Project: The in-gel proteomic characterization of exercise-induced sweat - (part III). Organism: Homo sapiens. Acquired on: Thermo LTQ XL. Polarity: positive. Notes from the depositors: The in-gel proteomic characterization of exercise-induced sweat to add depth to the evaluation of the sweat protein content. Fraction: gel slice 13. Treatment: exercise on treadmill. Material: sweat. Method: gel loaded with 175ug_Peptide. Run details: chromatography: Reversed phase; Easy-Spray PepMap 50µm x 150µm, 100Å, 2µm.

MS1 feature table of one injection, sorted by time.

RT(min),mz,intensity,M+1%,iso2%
45.46,1251.341,8.4e4,-,-
45.46,523.262,8.2e4,-,-
45.46,1420.671,8.0e4,91,-
45.46,390.188,8.0e4,50,-
45.46,774.869,7.9e4,59,-
45.46,1116.112,7.8e4,-,-
45.46,1437.247,7.8e4,78,-
45.46,526.335,7.7e4,-,-
45.46,1096.081,7.6e4,-,-
45.46,646.318,7.6e4,41,-
45.46,937.496,7.5e4,-,-
45.46,1201.144,7.4e4,100,-
45.46,1116.782,7.3e4,-,-
45.46,430.157,7.3e4,-,-
45.46,458.188,7.3e4,-,-
45.46,1116.981,7.2e4,-,-
45.46,1134.337,7.0e4,-,-
45.46,1170.866,6.8e4,-,-
45.46,765.353,6.7e4,27,-
45.46,1064.068,6.4e4,-,-
45.46,376.194,6.4e4,-,-
45.46,1106.083,6.4e4,-,-
45.46,1437.747,6.4e4,96,-
45.46,1201.374,6.1e4,-,-
45.46,923.149,6.0e4,-,-
45.46,1072.549,6.0e4,-,-
45.46,429.173,6.0e4,-,-
45.46,922.147,6.0e4,113,-
45.46,379.712,5.5e4,-,-
45.46,762.342,5.5e4,-,-
45.46,1181.605,5.5e4,162,-
45.46,1219.949,5.4e4,147,-
45.46,1070.568,5.4e4,-,-
45.46,1296.306,5.3e4,170,-
45.46,1031.304,5.2e4,91,-
45.46,1000.620,5.1e4,-,-
45.46,1092.078,5.0e4,80,-
45.46,480.220,5.0e4,-,-
45.46,1001.253,5.0e4,-,-
45.46,1103.831,5.0e4,-,-
45.46,1258.163,4.9e4,162,-
45.46,858.437,4.9e4,117,-
45.46,1115.086,4.8e4,-,-
45.46,930.486,4.8e4,-,-
45.46,1343.706,4.8e4,-,-
45.46,972.480,4.7e4,155,-
45.46,858.687,4.7e4,-,-
45.46,1000.533,4.6e4,-,-
45.46,359.171,4.6e4,-,-
45.46,1072.884,4.6e4,-,-
45.46,1167.362,4.6e4,-,-
45.46,915.715,4.6e4,-,-
45.46,627.426,4.6e4,-,-
45.46,1396.722,4.6e4,-,-
45.46,1167.111,4.5e4,113,-
45.46,1092.327,4.5e4,66,-
45.46,1032.056,4.5e4,-,-
45.46,966.779,4.5e4,-,-
45.46,973.233,4.4e4,-,-
45.46,1173.133,4.3e4,-,-
45.46,877.526,4.2e4,-,-
45.46,506.235,4.2e4,-,-
45.46,639.419,4.2e4,-,-
45.46,1251.677,4.2e4,-,-
45.46,1137.679,4.2e4,63,-
45.46,1137.908,4.1e4,130,-
45.46,887.209,4.1e4,-,-
45.46,438.173,4.0e4,-,-
45.46,673.403,4.0e4,-,-
45.46,412.146,4.0e4,-,-
45.46,372.152,3.9e4,-,-
45.46,963.527,3.9e4,-,-
45.46,601.348,3.9e4,-,-
45.46,740.467,3.8e4,-,-
45.46,1031.054,3.8e4,-,-
45.46,990.610,3.7e4,-,-
45.46,609.263,3.7e4,-,-
45.46,1102.577,3.7e4,-,-
45.46,921.978,3.6e4,165,-
45.46,915.470,3.6e4,-,-
45.46,1147.346,3.6e4,-,-
45.46,413.251,3.5e4,-,-
45.46,498.340,3.4e4,-,-
45.46,1332.200,3.4e4,-,-
45.46,1123.764,3.4e4,-,-
45.46,1265.738,3.3e4,-,-
45.46,576.241,3.3e4,-,-
45.46,848.403,3.2e4,95,-
45.46,1213.327,3.2e4,-,-
45.46,579.289,3.1e4,-,-
45.46,514.342,3.1e4,-,-
45.46,801.491,3.0e4,-,-
45.46,1338.058,3.0e4,-,-
45.46,1289.036,3.0e4,-,-
45.46,1344.208,2.8e4,-,-
45.46,707.383,2.8e4,-,-
45.46,1138.093,2.8e4,-,-
45.46,482.267,2.8e4,-,-
45.46,861.411,2.7e4,-,-
45.46,1548.730,2.7e4,-,-
45.46,1694.888,2.6e4,-,-
45.46,530.235,2.6e4,-,-
45.46,558.215,2.6e4,-,-
45.46,930.984,2.4e4,-,-
45.46,473.214,2.4e4,-,-
45.46,1566.848,2.4e4,-,-
45.46,853.551,2.2e4,-,-
45.46,1135.589,2.2e4,-,-
45.61,1109.579,1.4e5,-,-
45.61,1109.378,9.3e4,-,-
45.61,1109.179,9.1e4,-,-
45.61,1134.838,3.2e4,-,-
45.61,1119.784,2.0e4,-,-
45.61,761.358,1.7e4,-,-
45.61,1156.086,1.7e4,-,-
45.61,425.725,1.7e4,-,-
45.61,543.241,1.6e4,-,-
45.78,1118.582,6.2e4,24,-
45.78,1118.981,5.1e4,-,-
45.78,1118.180,4.0e4,-,-
45.94,1160.572,4.7e4,-,-
45.94,1114.335,1.5e4,203,-
45.94,1565.845,1.4e4,-,-
46.10,1147.598,2.1e4,-,-
46.10,1108.378,1.7e4,-,-
46.25,1114.184,9.3e4,-,-
46.25,1000.029,2.4e4,-,-
46.25,1090.567,1.7e4,-,-
46.41,1115.584,2.8e4,-,-
46.72,1119.381,3.8e4,-,-
46.72,1117.979,1.9e4,-,-
46.72,930.654,1.8e4,-,-
46.72,1001.003,1.5e4,-,-
46.87,366.140,3.4e4,-,-
46.87,1122.379,2.2e4,-,-
47.03,1201.120,2.9e4,-,-
47.03,1064.558,2.6e4,-,-
47.03,1064.357,2.5e4,-,-
47.03,1242.621,2.3e4,-,-
47.03,1101.568,1.8e4,-,-
47.36,1118.781,4.3e4,-,-
47.36,1119.181,4.1e4,-,-
47.51,1119.583,2.0e4,-,-
47.51,1166.862,1.6e4,-,-
47.51,1117.181,1.5e4,-,-
47.51,1179.867,1.5e4,-,-
47.51,1392.230,1.5e4,-,-
47.51,921.814,1.5e4,-,-
47.67,401.240,5.6e4,-,-
47.67,1201.621,4.4e4,-,-
47.67,1250.405,2.9e4,-,-
47.67,1208.383,2.6e4,105,-
47.67,1046.954,2.5e4,-,-
47.67,1208.133,2.4e4,151,-
47.67,1243.396,2.0e4,118,-
47.67,1250.154,1.7e4,-,-
47.83,1243.145,1.7e4,103,-
53.08,427.246,2.2e4,30,-
53.33,1113.184,1.7e4,-,-
53.82,353.230,1.9e4,21,-
54.83,1113.183,1.5e4,-,-
55.04,1113.383,1.5e4,-,-
55.64,609.388,3.1e4,29,-
56.04,455.225,2.0e4,-,-
56.18,687.384,5.1e4,29,-
56.26,427.246,2.4e4,39,-
56.26,369.243,2.1e4,16,-
56.26,422.290,1.7e4,-,-
56.66,353.248,3.8e5,23,-
56.66,429.261,3.8e5,22,-
56.66,424.306,2.2e5,21,-
56.66,371.258,1.6e5,26,-
56.66,389.269,1.2e5,21,-
56.66,487.220,3.4e4,-,-
56.66,445.226,3.0e4,-,-
56.66,463.237,2.5e4,-,-
56.66,514.239,2.2e4,-,-
56.66,433.233,1.9e4,-,-
56.66,503.185,1.6e4,-,-
56.80,435.235,2.8e4,-,-
56.80,455.225,2.5e4,-,-
56.95,407.279,4.0e4,-,-
56.95,451.243,1.5e4,-,-
57.84,668.460,4.0e4,37,-
57.84,686.471,3.8e4,36,-
57.84,404.276,1.9e4,-,-
57.99,687.383,5.0e4,33,-
57.99,353.230,1.7e4,21,-
58.13,455.225,1.7e4,-,-
58.33,371.259,3.1e5,26,-
58.33,424.306,1.3e5,24,-
58.33,422.290,3.4e4,-,-
58.33,387.253,2.6e4,-,-
58.33,351.232,1.6e4,-,-
58.33,369.243,1.5e4,-,-
58.47,355.264,9.0e5,-,-
58.47,373.274,4.4e5,-,-
58.62,376.270,2.9e4,-,-
59.25,669.418,2.3e5,36,-
59.25,625.392,2.2e5,-,-
